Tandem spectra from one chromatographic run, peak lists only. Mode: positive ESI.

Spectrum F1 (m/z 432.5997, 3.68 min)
80.0549 / 389, 87.0422 / 71, 89.0599 / 734, 90.0626 / 78, 102.0674 / 460, 111.0733 / 80, 117.0897 / 86, 124.0814 / 417, 131.0932 / 57, 133.0854 / 1000, 134.0881 / 127, 146.0932 / 82, 155.0995 / 350, 166.0884 / 84, 175.0943 / 58, 177.1107 / 600, 221.1355 / 222, 346.9857 / 60

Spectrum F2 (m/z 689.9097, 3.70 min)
83.0491 / 111, 89.0593 / 664, 133.0854 / 651, 144.0753 / 184, 155.0963 / 114, 166.0899 / 130, 175.1006 / 83, 177.1116 / 387, 193.0514 / 92, 210.1123 / 166, 331.2232 / 83, 678.9332 / 228, 679.4387 / 163, 681.4028 / 153, 681.9114 / 166, 687.4320 / 458, 687.9199 / 172, 689.9081 / 1000

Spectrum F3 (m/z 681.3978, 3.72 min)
89.0600 / 771, 131.0699 / 135, 133.0856 / 1000, 149.0942 / 125, 166.0890 / 212, 177.1111 / 707, 183.1003 / 148, 184.1106 / 153, 188.1051 / 140, 197.1104 / 120, 217.1210 / 125, 221.1374 / 472, 233.1297 / 143, 243.1501 / 156, 247.1364 / 148, 256.1922 / 196, 678.9144 / 148, 679.4058 / 128

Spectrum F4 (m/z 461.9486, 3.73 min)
80.0542 / 155, 89.0599 / 708, 90.0634 / 89, 102.0674 / 290, 117.0893 / 57, 124.0799 / 276, 131.0701 / 51, 133.0856 / 1000, 146.0940 / 141, 155.0994 / 274, 175.0967 / 59, 177.1124 / 706, 188.1037 / 52, 190.1204 / 51, 199.1266 / 172, 221.1394 / 186, 243.1550 / 74, 265.1635 / 54

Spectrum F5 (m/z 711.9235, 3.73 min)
89.0620 / 482, 131.0869 / 109, 133.0849 / 344, 134.0914 / 109, 144.0773 / 219, 177.1143 / 263, 193.0468 / 326, 210.1166 / 109, 221.1390 / 129, 700.9293 / 219, 701.4413 / 197, 702.4253 / 190, 703.4198 / 201, 703.9258 / 222, 704.4119 / 194, 709.4477 / 330, 709.9436 / 310, 711.9284 / 1000

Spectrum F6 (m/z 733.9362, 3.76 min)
81.0344 / 201, 89.0607 / 244, 110.0716 / 116, 133.0849 / 434, 144.0765 / 121, 169.0841 / 119, 171.1185 / 130, 177.1158 / 327, 203.1069 / 228, 221.1426 / 136, 243.1483 / 154, 354.2157 / 172, 581.3497 / 139, 725.4269 / 166, 725.9224 / 190, 731.4579 / 450, 731.9637 / 608, 733.9434 / 1000

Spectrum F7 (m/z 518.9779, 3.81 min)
80.0554 / 134, 87.0456 / 97, 89.0597 / 1000, 102.0680 / 210, 124.0818 / 249, 133.0856 / 963, 144.0767 / 309, 155.0946 / 127, 166.0902 / 303, 177.1111 / 358, 188.1068 / 229, 199.1192 / 169, 232.1283 / 169, 243.1537 / 122, 254.1405 / 108, 276.1477 / 97, 353.2187 / 116, 393.2205 / 109

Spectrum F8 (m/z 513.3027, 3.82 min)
80.0547 / 132, 89.0595 / 1000, 102.0699 / 187, 124.0822 / 289, 133.0845 / 680, 144.0782 / 371, 146.0902 / 246, 155.1041 / 141, 166.0681 / 110, 166.0935 / 185, 177.1122 / 525, 188.1033 / 200, 199.1329 / 106, 210.1203 / 147, 221.1397 / 293, 232.1267 / 171, 254.1441 / 126, 482.2750 / 110

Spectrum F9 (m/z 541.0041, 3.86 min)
89.0612 / 603, 103.0768 / 98, 124.0804 / 187, 131.0759 / 225, 133.0877 / 1000, 134.0930 / 174, 146.0959 / 181, 155.0986 / 219, 173.0637 / 120, 177.1126 / 424, 188.1020 / 245, 199.1269 / 111, 210.1172 / 203, 221.1427 / 98, 232.1294 / 103, 243.1535 / 174, 271.1671 / 89, 416.1526 / 85

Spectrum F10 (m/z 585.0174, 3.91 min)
80.0550 / 178, 87.0427 / 159, 89.0606 / 831, 102.0649 / 253, 117.0898 / 175, 124.0804 / 241, 133.0851 / 913, 155.1037 / 200, 166.0907 / 188, 177.1126 / 1000, 188.1009 / 209, 199.1245 / 541, 210.1170 / 250, 221.1351 / 194, 243.1559 / 288, 265.1583 / 209, 579.6625 / 169, 580.0029 / 181

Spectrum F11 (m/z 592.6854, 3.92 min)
80.0553 / 153, 89.0584 / 498, 89.9831 / 99, 102.0693 / 147, 111.0777 / 97, 124.0824 / 205, 131.0667 / 103, 133.0856 / 1000, 144.0763 / 122, 155.0994 / 277, 177.1127 / 531, 188.1019 / 300, 199.1255 / 178, 221.1390 / 438, 257.8185 / 83, 265.1638 / 138, 296.1103 / 95, 345.2196 / 89

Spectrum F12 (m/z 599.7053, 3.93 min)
87.0424 / 74, 89.0601 / 1000, 102.0671 / 103, 133.0856 / 519, 142.0912 / 80, 146.0907 / 123, 155.0977 / 111, 177.1108 / 490, 188.1113 / 91, 193.7794 / 89, 199.1273 / 89, 221.1378 / 276, 232.1267 / 128, 250.8240 / 95, 266.1685 / 76, 419.0695 / 107, 471.2539 / 95, 593.6916 / 138

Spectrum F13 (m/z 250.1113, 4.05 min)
134.0444 / 85, 135.0430 / 52, 149.9951 / 49, 165.0218 / 63, 167.0217 / 52, 175.1115 / 98, 182.0494 / 729, 183.0528 / 131, 184.9896 / 68, 194.0513 / 55, 205.0650 / 76, 216.8749 / 66, 221.8693 / 52, 222.0996 / 46, 225.1658 / 71, 250.1140 / 1000

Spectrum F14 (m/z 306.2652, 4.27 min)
107.0848 / 93, 113.0622 / 86, 122.0788 / 78, 132.0995 / 50, 148.1009 / 71, 162.1149 / 65, 183.1750 / 141, 184.1737 / 55, 200.2011 / 71, 214.2175 / 186, 218.1233 / 81, 219.8782 / 55, 227.1250 / 91, 255.1607 / 68, 258.1676 / 60, 293.7537 / 60, 303.1751 / 53, 306.2610 / 1000

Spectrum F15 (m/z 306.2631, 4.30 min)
100.0732 / 29, 111.0413 / 35, 164.0020 / 36, 166.1097 / 38, 170.9812 / 29, 190.0742 / 26, 196.0943 / 33, 196.2070 / 36, 201.1215 / 33, 209.0168 / 42, 214.2194 / 117, 226.2151 / 29, 242.8821 / 40, 258.2462 / 164, 259.2070 / 33, 270.9794 / 35, 304.2508 / 51, 306.2647 / 1000

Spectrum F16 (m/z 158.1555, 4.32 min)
78.9834 / 95, 102.0905 / 75, 115.9619 / 57, 117.0664 / 55, 125.9626 / 78, 152.9861 / 115, 158.1533 / 1000

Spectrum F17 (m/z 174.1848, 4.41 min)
85.9464 / 51, 97.9687 / 48, 126.9372 / 34, 149.9422 / 32, 150.0057 / 26, 156.1751 / 61, 174.1868 / 1000

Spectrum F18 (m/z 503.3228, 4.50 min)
98.0687 / 98, 133.0958 / 169, 133.9799 / 115, 166.0930 / 139, 175.1088 / 95, 178.1300 / 92, 183.1138 / 95, 197.0408 / 88, 221.1295 / 159, 305.2365 / 108, 309.1424 / 108, 327.2714 / 115, 348.0137 / 88, 369.2302 / 102, 385.1213 / 98, 500.2176 / 92, 500.2701 / 122, 503.3194 / 1000

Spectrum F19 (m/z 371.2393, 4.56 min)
109.0994 / 68, 109.9682 / 66, 124.0425 / 58, 150.1379 / 63, 175.1077 / 68, 176.0087 / 79, 177.1534 / 63, 226.8517 / 58, 229.9205 / 58, 237.1246 / 68, 281.2123 / 88, 298.0614 / 68, 325.1410 / 96, 343.0332 / 101, 360.8764 / 60, 369.2031 / 66, 369.2363 / 68, 371.2383 / 1000

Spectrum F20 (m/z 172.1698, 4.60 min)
86.0948 / 44, 88.0192 / 71, 110.0628 / 58, 114.9487 / 46, 125.9661 / 60, 148.9769 / 62, 172.1717 / 1000

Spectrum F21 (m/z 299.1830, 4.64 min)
121.1013 / 127, 123.1183 / 47, 128.0696 / 51, 135.1221 / 51, 145.1032 / 70, 161.1303 / 74, 179.1415 / 112, 183.1047 / 55, 186.1328 / 70, 205.0142 / 47, 210.0250 / 47, 240.1391 / 53, 242.1046 / 57, 258.9933 / 44, 265.1884 / 76, 270.8539 / 49, 283.1767 / 44, 299.1853 / 1000

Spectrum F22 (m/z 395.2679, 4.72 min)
77.0045 / 74, 133.0630 / 84, 149.0015 / 93, 193.1223 / 90, 215.1137 / 65, 252.8151 / 142, 253.9985 / 87, 254.1909 / 96, 254.2506 / 1000, 255.2526 / 381, 256.2508 / 68, 257.2161 / 118, 271.0999 / 68, 337.0746 / 96, 348.1879 / 74, 367.2510 / 71, 379.3296 / 81, 380.3261 / 68

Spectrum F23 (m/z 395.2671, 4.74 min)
107.0827 / 44, 117.0725 / 46, 119.0726 / 73, 137.1360 / 48, 184.0799 / 43, 193.1603 / 54, 205.9902 / 72, 212.2438 / 43, 239.9139 / 60, 254.2487 / 1000, 255.2506 / 259, 283.9796 / 56, 285.1764 / 44, 297.9480 / 44, 315.1049 / 60, 337.2202 / 44, 393.1472 / 46, 393.2103 / 91

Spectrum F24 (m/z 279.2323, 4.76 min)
81.0703 / 108, 95.0801 / 101, 99.0823 / 125, 105.0710 / 81, 113.0944 / 94, 125.0858 / 88, 127.1114 / 226, 129.1262 / 111, 130.8889 / 125, 137.0955 / 205, 145.1053 / 111, 147.1192 / 101, 153.0849 / 115, 161.1296 / 98, 223.1543 / 84, 251.0430 / 125, 252.8264 / 104, 279.2343 / 1000

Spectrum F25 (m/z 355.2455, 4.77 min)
77.0054 / 37, 81.0693 / 45, 125.1354 / 29, 129.0985 / 29, 131.0836 / 40, 133.0907 / 56, 143.1013 / 40, 187.0208 / 29, 197.9951 / 27, 275.9622 / 45, 286.9916 / 37, 292.0360 / 34, 303.1694 / 31, 305.0052 / 37, 331.3043 / 28, 332.2945 / 27, 333.0800 / 60, 355.2437 / 1000

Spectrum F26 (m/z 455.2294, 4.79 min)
95.0860 / 134, 155.0963 / 70, 175.1484 / 129, 206.1747 / 95, 217.0768 / 70, 272.1596 / 75, 276.1666 / 70, 321.1527 / 95, 393.2232 / 137, 394.1374 / 113, 395.1136 / 70, 395.1989 / 206, 399.1635 / 75, 407.1406 / 90, 432.9868 / 72, 453.1925 / 88, 453.2580 / 126, 455.2227 / 1000

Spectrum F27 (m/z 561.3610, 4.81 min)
119.0860 / 106, 129.0279 / 125, 157.1201 / 106, 232.9296 / 129, 265.1531 / 96, 293.1763 / 109, 305.1729 / 116, 315.1523 / 119, 339.1184 / 100, 343.2137 / 113, 504.2916 / 106, 505.3390 / 100, 529.7437 / 113, 544.2565 / 96, 548.2693 / 103, 559.1877 / 100, 559.2908 / 113, 561.3608 / 1000

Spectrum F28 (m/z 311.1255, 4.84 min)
97.0864 / 61, 99.0442 / 50, 125.0553 / 55, 125.0977 / 61, 131.0870 / 63, 142.9401 / 243, 143.9341 / 57, 154.0572 / 73, 163.1098 / 61, 194.7888 / 86, 209.1162 / 327, 209.2376 / 50, 210.1142 / 73, 217.1587 / 69, 237.1123 / 264, 255.1251 / 90, 277.1817 / 59, 311.1248 / 1000

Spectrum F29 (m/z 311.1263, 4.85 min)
83.0825 / 78, 96.0883 / 81, 110.1038 / 75, 114.1001 / 106, 139.0769 / 103, 142.9366 / 287, 143.0119 / 159, 153.1342 / 81, 163.1073 / 103, 167.1104 / 90, 207.1738 / 97, 209.1187 / 368, 249.1481 / 97, 258.1581 / 93, 275.1832 / 97, 305.9131 / 90, 309.1665 / 78, 311.1271 / 1000

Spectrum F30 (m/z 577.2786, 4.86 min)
117.0922 / 53, 122.9490 / 59, 128.0695 / 55, 142.9384 / 278, 169.1026 / 76, 179.1069 / 84, 195.1031 / 55, 215.1243 / 129, 215.1793 / 59, 245.1895 / 57, 289.1430 / 203, 311.1264 / 1000, 312.1248 / 207, 329.1366 / 57, 379.0353 / 57, 395.2335 / 57, 478.2536 / 55, 575.3497 / 57

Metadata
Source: Homo sapiens
Acquired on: maXis impact HD
Extract: 90% ethanol-water
Method: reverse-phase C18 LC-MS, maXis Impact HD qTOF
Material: stool (fecal swab)
Project: American Gut Phase 1 - Metabolomics
Tags: human, stool, fecal, metabolome
